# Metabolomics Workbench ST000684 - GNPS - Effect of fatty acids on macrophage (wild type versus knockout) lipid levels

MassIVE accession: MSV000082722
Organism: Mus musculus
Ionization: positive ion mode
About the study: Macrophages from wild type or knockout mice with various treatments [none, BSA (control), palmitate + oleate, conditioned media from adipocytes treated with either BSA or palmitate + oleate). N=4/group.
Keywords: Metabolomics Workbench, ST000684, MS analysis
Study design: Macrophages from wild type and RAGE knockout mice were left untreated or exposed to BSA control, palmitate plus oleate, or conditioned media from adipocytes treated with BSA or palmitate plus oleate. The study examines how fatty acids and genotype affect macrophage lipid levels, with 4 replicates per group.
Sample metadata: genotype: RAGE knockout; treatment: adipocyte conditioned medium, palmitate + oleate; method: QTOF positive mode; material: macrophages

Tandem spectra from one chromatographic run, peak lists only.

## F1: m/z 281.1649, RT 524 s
m/z: 121.0289,122.0318,123.0316,149.0219,150.0258,151.0278,205.0872,206.0881,207.0914,281.1639
int: 4,3,3,59,78,100,5,8,19,28

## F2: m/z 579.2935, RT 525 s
m/z: 301.1413,579.2934
int: 100,17

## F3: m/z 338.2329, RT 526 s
m/z: 59.0626,60.0647,60.0824,71.0887,83.0562,83.0856,84.0817,95.0895,97.0648,111.1147,121.1033,125.0941,135.1160,149.0225,177.1648,179.1725,196.1481,205.0892,237.1284,238.1326,254.2481,256.2619,279.1606,280.1696,303.2965,303.3072,321.2407,321.3136
int: 100,17,20,3,2,3,4,3,3,3,4,6,6,6,2,3,2,5,5,6,3,4,3,5,7,10,5,20

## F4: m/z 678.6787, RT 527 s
m/z: 59.0632,177.1103,264.2717,316.2627,317.2605,389.3221,390.3114,391.3101,393.2401,419.3453,421.2666,421.3448,539.4808,563.5021,563.5336,580.5378,643.5449,643.5846,643.6177,660.6057,660.6547,661.4504,661.5017,661.5819,661.6069,661.6323,661.6721,678.6797
int: 5,4,6,3,5,4,5,4,6,5,6,3,4,18,33,36,4,20,7,3,23,26,9,17,21,12,14,100

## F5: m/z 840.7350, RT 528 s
m/z: 264.2685,282.2739,292.2948,567.5646,642.6446,642.6649,644.6558,655.5643,660.6647,678.6760,763.4990,763.5211,775.5378,780.5337,793.5436,822.7161,823.7089,840.7289
int: 12,2,4,2,6,2,2,100,40,3,4,4,5,4,4,88,2,67

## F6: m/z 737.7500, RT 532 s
m/z: 88.1132,264.2680,552.5068,602.6230,614.6168,632.6317,650.6439,702.5721,720.5209,735.3937,737.7507
int: 30,4,1,1,1,24,9,1,2,1,100

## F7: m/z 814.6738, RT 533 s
m/z: 184.0739,207.9953,392.2782,423.3647,423.3882,627.5286,628.5408,629.5473,634.6350,672.6101,672.6306,673.6492,674.6315,694.5909,710.5822,741.7015,745.5078,745.5366,747.4791,747.5193,754.5004,754.5956,754.6247,763.4951,763.5271,779.5488,796.7048,814.6707
int: 15,5,5,5,10,6,4,76,4,5,19,4,6,4,7,4,9,7,4,9,5,11,22,8,8,8,13,100

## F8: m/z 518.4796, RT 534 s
m/z: 81.0711,123.1171,124.1191,159.0674,381.3068,441.3253,460.2223,481.9329,482.4207,501.3346,516.8308,518.4805
int: 1,6,1,2,5,1,1,3,1,1,2,100

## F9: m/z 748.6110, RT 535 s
m/z: 88.1153,364.2650,385.2689,431.1812,432.3557,492.3560,563.4971,629.5400,633.5256,633.5778,640.5691,647.5460,650.5011,656.6390,670.5823,671.4147,687.4468,688.4047,688.4332,688.4575,713.6957,713.7172,730.6918,730.7472,731.6574,731.7292,746.2427,748.6120
int: 1,2,3,2,18,2,3,3,1,2,3,1,4,1,2,1,2,3,2,1,1,2,1,1,2,2,1,100

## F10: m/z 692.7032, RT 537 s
m/z: 59.0627,301.1409,302.1440,413.2657,414.2690,577.5177,675.4875,675.7005,692.6973
int: 6,11,8,26,40,100,4,4,88

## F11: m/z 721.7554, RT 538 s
m/z: 59.0625,88.1127,339.2867,340.2947,397.2740,421.3659,422.3731,451.2201,580.5380,606.5547,634.6516,686.6139,704.6343,721.7515
int: 5,28,10,9,60,7,13,4,18,27,12,45,13,100

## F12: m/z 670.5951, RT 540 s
m/z: 88.1132,313.2779,341.3178,369.3069,383.3085,383.3258,385.3441,392.2749,397.3316,425.3631,531.4891,531.9877,537.4988,550.4913,551.5046,555.5186,565.5193,572.4811,573.4818,588.5447,589.5563,597.5636,610.9667,635.5966,652.6154,653.4437,653.5321,653.6100
int: 5,6,4,7,5,6,6,4,93,5,100,55,4,9,35,11,14,9,11,5,8,9,6,16,6,6,4,17

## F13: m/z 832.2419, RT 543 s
m/z: 147.0658,207.0300,221.0834,267.0001,281.0500,326.9660,341.0161,355.0695,400.9810,415.0360,429.0887,503.1069,577.1292,691.6520,772.4147,814.8115,829.5937,832.2411
int: 1,1,4,1,6,1,2,19,1,2,3,3,1,1,1,1,1,100

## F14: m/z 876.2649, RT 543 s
m/z: 59.0624,184.0715,549.4945,573.4855,577.5168,599.4908,599.5328,601.5043,603.5322,603.5739,605.5195,691.6334,789.4699,800.6523,809.4827,816.3841,816.4518,816.5111,816.6414,825.4688,841.6785,841.7306,858.6848,858.7192,859.5523,859.6848,859.7445,876.2634
int: 6,5,2,2,39,4,3,3,14,4,4,3,8,4,5,3,4,2,5,2,4,19,5,4,2,2,4,100

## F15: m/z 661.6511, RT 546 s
m/z: 301.1409,346.3350,360.3523,563.5397,626.6124,629.6072,643.6212,644.6212
int: 7,7,6,5,100,2,10,3

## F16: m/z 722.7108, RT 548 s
m/z: 59.0624,88.1168,313.2716,397.2784,577.5056,579.3541,581.5576,607.5666,624.5026,625.4958,663.4746,664.6439,673.6556,687.6453,687.6819,687.7117,704.6920,705.4973,705.5552,705.6478,705.6922,705.7158,705.7466,722.7170
int: 10,2,2,3,5,2,5,51,2,2,2,2,4,2,4,3,4,21,3,4,4,5,3,100

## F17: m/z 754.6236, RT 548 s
m/z: 88.1131,117.0366,137.0571,381.3065,381.3200,407.3315,455.3516,481.3692,559.5068,571.4714,577.5205,577.5540,613.5278,613.5540,673.6546,694.4423,695.4662,696.6387,705.6575,716.4311,718.6645,719.6002,720.6152,736.7299,737.6017,737.6405,737.6802
int: 9,3,2,3,16,8,17,17,3,4,8,2,5,6,5,2,5,2,3,5,2,100,2,3,2,2,4

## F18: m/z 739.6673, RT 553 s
m/z: 59.0624,80.9470,413.2692,442.2748,552.5154,624.5092,641.6451,658.6302,672.6642,679.6129,680.6199,681.6263,686.6748,690.6480,704.5859,704.6183,704.6868,722.4889,722.7076,737.3557
int: 3,4,2,2,2,8,2,3,5,3,100,57,2,2,6,3,6,6,3,3

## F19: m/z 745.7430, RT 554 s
m/z: 88.0761,88.1131,89.0691,603.5197,604.5339,630.5536,639.6326,640.6281,641.6219,641.6589,647.6302,671.6383,672.6547,679.6027,680.6074,680.6622,685.4428,687.4489,713.6784,727.7167,728.5165,729.5831,745.7361
int: 4,44,1,1,10,6,1,3,8,1,1,1,1,2,3,2,2,1,3,2,2,3,100

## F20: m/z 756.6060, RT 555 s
m/z: 337.2419,360.3422,397.2908,416.3111,636.5401,696.5880,756.6075
int: 18,1,2,1,1,30,100

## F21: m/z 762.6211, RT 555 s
m/z: 491.4080,577.5189,680.6216,702.6034,762.6241
int: 3,20,100,6,61

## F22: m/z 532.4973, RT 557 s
m/z: 81.0712,123.1168,495.9508,496.4494,530.7971,532.4955
int: 1,6,1,1,1,100

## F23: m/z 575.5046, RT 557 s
m/z: 149.0226,150.0264,205.0856,206.0885,237.2175,265.2558,279.1590,280.1631,296.1833,297.1893,573.6644,575.5041
int: 15,5,9,6,1,1,18,18,1,1,1,100

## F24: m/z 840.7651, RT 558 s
m/z: 523.4694,549.4880,551.5035,567.4970,577.5151,655.5650,805.7283,823.7338,840.7682
int: 3,100,96,5,2,16,15,26,68

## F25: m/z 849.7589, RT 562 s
m/z: 221.0847,264.2685,265.2712,295.1027,297.1042,301.1428,371.1174,503.4987,520.5128,521.5144,549.4885,550.4888,551.5040,552.5087,575.5020,576.5056,576.5365,577.5211,593.5058,724.3475,762.5788,762.6136,789.4667,789.6170,814.4968,831.7441,832.7194,849.7653
int: 2,3,2,2,1,1,1,2,12,19,8,2,7,4,12,5,2,14,3,2,2,1,1,2,1,5,2,100

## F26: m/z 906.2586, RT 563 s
m/z: 147.0657,207.0307,221.0845,266.9977,281.0511,295.1026,341.0192,355.0705,400.9858,415.0364,429.0885,503.1085,651.1538,871.7731,889.2182,906.2613
int: 1,1,3,1,3,1,4,11,1,1,17,2,1,1,1,100

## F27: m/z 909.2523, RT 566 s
m/z: 59.0624,115.0883,342.0139,355.0708,356.0732,357.0689,430.0870,431.0881,432.0922,504.1018,511.9914,577.5319,578.5231,601.5065,625.5273,626.5056,627.4977,649.5352,849.5418,849.5801,858.7466,858.7845,873.4849,874.7686,874.8217,877.6381,892.8438,909.2610
int: 3,1,2,3,2,2,3,5,4,2,2,1,3,3,2,2,3,2,2,2,1,3,1,5,2,2,4,100

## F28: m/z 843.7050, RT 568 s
m/z: 523.4681,524.4729,554.5087,587.4542,589.4943,656.5670,658.5633,658.6027,825.7322,826.7694
int: 52,100,23,33,22,41,34,32,27,27

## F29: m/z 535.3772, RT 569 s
m/z: 161.1358,163.1429,173.1267,182.0556,187.1366,189.1629,195.1004,197.0794,219.0976,231.1025,237.1022,251.0456,256.9593,263.1181,283.2469,285.2505,325.2933,363.1577,398.0461,428.0844,439.1172,475.3036,503.3605,517.3647,517.3860,517.5170,517.5436,535.3779
int: 2,2,2,2,1,1,1,23,1,1,1,1,2,1,1,1,2,2,2,2,1,5,1,1,3,2,1,100

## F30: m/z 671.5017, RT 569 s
m/z: 120.9666,197.0797,239.2308,393.2979,433.2384,531.9964,532.4949,532.9979,551.5073,573.4838,654.6072
int: 3,10,3,10,5,4,46,15,77,100,3

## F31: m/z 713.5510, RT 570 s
m/z: 59.0637,197.0810,231.2139,411.3362,412.3514,439.3811,440.3837,457.1949,467.4175,468.4097,495.4240,495.4456,496.4437,496.4640,523.4807,524.4680,552.5066,580.5319,580.5568,598.5040,608.5632,615.4792,615.5173,631.4843,640.5939,640.6139,695.5594,713.5531
int: 1,13,1,1,6,10,17,1,4,10,2,4,11,3,2,2,7,3,1,1,1,2,2,2,3,2,2,100

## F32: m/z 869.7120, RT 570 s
m/z: 551.5038,552.5072,577.5176,578.5223,595.5280,613.4782,684.6055,834.7582,852.7780,869.7208
int: 7,14,8,17,1,2,1,4,5,100

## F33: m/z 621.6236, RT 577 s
m/z: 59.0626,301.1411,312.3062,327.0724,339.2809,365.3240,523.4738,523.5181,526.2058,526.2331,527.9184,534.3586,538.2618,543.5890,556.2618,571.5793,579.5821,586.6081,589.5696,589.6000,603.4971,603.5977,604.4735,604.4974,604.5961,604.6170,604.6421,621.6193
int: 3,2,2,2,2,7,15,3,3,2,2,2,2,3,2,3,2,2,2,3,2,2,4,3,2,3,3,100

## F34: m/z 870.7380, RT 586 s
m/z: 239.2387,313.2724,355.2836,395.3160,397.3310,423.3513,425.3262,437.3607,439.3409,441.3306,453.3564,455.3307,467.3730,483.3707,523.4713,537.4835,551.5030,552.5059,553.5190,579.5234,669.5955,683.6011,685.6096,711.6249,853.7211,870.7386
int: 1,1,1,1,1,1,2,1,2,1,1,1,4,2,4,1,11,1,1,1,1,1,1,1,1,100

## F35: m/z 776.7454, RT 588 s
m/z: 385.2724,390.2846,392.2925,493.4144,520.5087,522.4718,538.5222,548.4721,548.5035,577.5306,591.3422,591.5373,661.6060,661.6445,698.8394,713.3987,715.4208,716.4048,716.4446,716.4811,717.4657,741.7253,758.7031,759.7466,759.7846,759.8126,771.6488,776.7455
int: 2,2,4,2,39,7,10,4,2,5,4,21,3,3,2,2,4,3,17,4,4,6,6,4,13,6,3,100

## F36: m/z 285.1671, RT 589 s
m/z: 59.0614,88.1120,95.0537,95.0891,98.9823,116.9533,142.0887,155.0318,159.0779,165.0032,166.0090,173.0445,181.0135,183.1094,183.9460,183.9722,201.1250,225.0069,225.1280,226.9986,229.1011,243.1348,250.1111,267.1115,267.2018,268.1367,268.1529,285.1664
int: 3,7,4,4,4,10,11,30,5,9,5,5,13,5,7,4,7,3,6,18,13,8,7,6,9,7,3,100

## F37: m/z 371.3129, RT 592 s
m/z: 57.0749,59.0628,71.0875,73.0477,83.0567,88.1129,101.0591,102.1238,111.0428,129.0542,147.0639,164.9541,166.9510,166.9691,241.1795,259.1906,266.9931,267.0198,268.2590,268.9664,268.9810,288.1708,311.9601,312.3354,354.3704,355.0593,355.0909,356.2314
int: 10,53,9,15,14,45,10,14,65,100,46,12,48,9,65,60,37,11,22,18,78,11,32,16,8,27,38,13

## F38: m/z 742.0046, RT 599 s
m/z: 545.9848,546.5167,576.8494,577.8497,601.5346,626.5460,627.5381,658.9182,659.9279,668.6462,706.6843,725.5032,742.0103
int: 1,1,1,26,1,1,3,1,11,1,1,1,100

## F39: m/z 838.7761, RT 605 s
m/z: 59.0634,88.1129,521.2646,523.4857,524.4650,524.4930,547.4835,549.4882,549.4987,550.4956,551.4876,551.5098,565.5298,595.4691,597.4822,653.5601,761.5073,773.5281,773.5582,778.6626,791.5385,791.5683,803.7968,821.7448,825.6973,836.0341,836.0953,838.7676
int: 2,5,1,2,1,1,1,1,1,2,1,1,1,1,1,14,5,2,3,1,2,3,1,1,7,1,1,100

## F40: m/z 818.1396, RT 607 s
m/z: 149.1357,184.0693,205.2007,233.1900,239.2308,367.2742,545.4536,547.4665,547.4979,549.4900,551.5085,551.5455,573.4986,577.5403,633.5625,633.5926,760.6094,782.7166,783.6744,783.8152,800.7672,800.8243,801.4795,801.6533,801.7552,801.8498
int: 3,4,2,15,3,4,41,15,6,10,100,3,3,6,11,25,23,6,5,9,11,5,5,3,16,10

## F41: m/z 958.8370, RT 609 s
m/z: 203.1786,385.2783,611.5486,613.5107,613.5273,615.5393,625.5201,637.5044,637.5353,637.5748,659.5613,659.5989,663.4374,663.4650,671.5082,685.5865,813.6974,876.7166,877.7406,901.6960,901.7300,909.8089,923.7748,923.8118,941.7361,941.7703,941.8069,941.8643
int: 5,4,4,6,13,4,11,6,6,17,11,4,11,5,11,7,13,100,6,4,18,4,6,8,4,8,7,6

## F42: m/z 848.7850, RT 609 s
m/z: 524.4738,525.4760,547.4722,548.4750,549.4808,550.4916,551.4952,552.5066,553.5142,573.4875,574.4906,575.4971,576.5068,577.5101,578.5200,579.5256,602.5266,603.5244,604.5367,605.5417,813.7316,831.7355
int: 3,3,14,37,49,32,35,3,3,9,34,63,84,100,8,8,5,8,3,4,4,23

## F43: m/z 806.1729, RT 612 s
m/z: 184.0746,415.2764,523.4717,533.4666,533.4951,534.5010,535.4717,535.5037,537.4872,547.4752,549.4855,578.5005,621.5885,681.3101,691.6380,719.4849,739.7262,757.7368,757.7604,771.6597,771.7921,788.7642,789.7265,789.7847,789.8356,789.8689,797.7616,797.7942
int: 20,32,19,14,12,22,30,46,24,32,38,15,18,16,19,17,20,13,19,58,29,32,23,58,17,15,12,100

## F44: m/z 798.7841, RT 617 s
m/z: 239.2351,523.4724,524.4756,525.4777,551.5042,552.5072,553.5100,725.7031,796.1993
int: 2,39,96,100,18,61,74,3,2

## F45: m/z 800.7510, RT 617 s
m/z: 523.4669,524.4713,525.4791,526.4811,527.4851,552.5090,553.5085,554.5148,555.5123,727.7062
int: 7,36,72,100,57,13,40,50,39,10

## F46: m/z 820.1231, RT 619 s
m/z: 88.1132,313.2733,507.4987,538.4966,538.5151,547.4637,549.4882,551.5042,575.5147,577.5023,579.5409,801.7888,802.8022,803.6843,803.7203
int: 3,13,4,6,6,43,100,32,16,13,9,5,3,23,5

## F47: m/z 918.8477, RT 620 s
m/z: 88.1134,612.8876,613.8920,614.8948,615.9026,915.9160,918.8476
int: 50,1,20,25,1,1,100

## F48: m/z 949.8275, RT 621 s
m/z: 119.0268,203.1791,269.2263,287.2343,339.2874,341.3054,342.3086,603.5318,604.5378,625.5163,627.5341,628.5369,647.5002,648.5051,649.5180,650.5224,651.5344,932.7806,933.7700,933.8000
int: 5,7,7,6,5,15,7,73,69,5,43,100,8,18,16,34,33,40,4,7

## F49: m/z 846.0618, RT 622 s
m/z: 339.2798,474.3126,523.4561,524.4803,547.4663,547.4879,547.5258,549.4911,549.5258,573.4839,575.4652,575.4894,575.5118,577.5262,579.5131,579.5399,591.5434,661.6158,813.8145,827.8339,827.8583
int: 11,13,18,18,72,14,9,46,18,62,14,34,100,42,23,50,14,35,22,11,11

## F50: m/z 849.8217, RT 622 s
m/z: 237.2217,239.2369,263.2372,265.2527,313.2741,314.2780,339.2894,548.4758,549.4870,550.4900,551.5015,552.5068,575.5020,576.5057,577.5168,578.5202,579.5269,603.5356,604.5391,814.7338,832.7481,847.0562
int: 2,4,2,3,5,3,2,2,65,87,33,50,71,100,64,94,2,5,12,2,17,4

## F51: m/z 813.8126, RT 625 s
m/z: 537.4858,538.4907,539.4939,540.4968,551.5022,552.5061,553.5099,554.5125,740.7224
int: 13,57,100,80,6,27,40,44,4
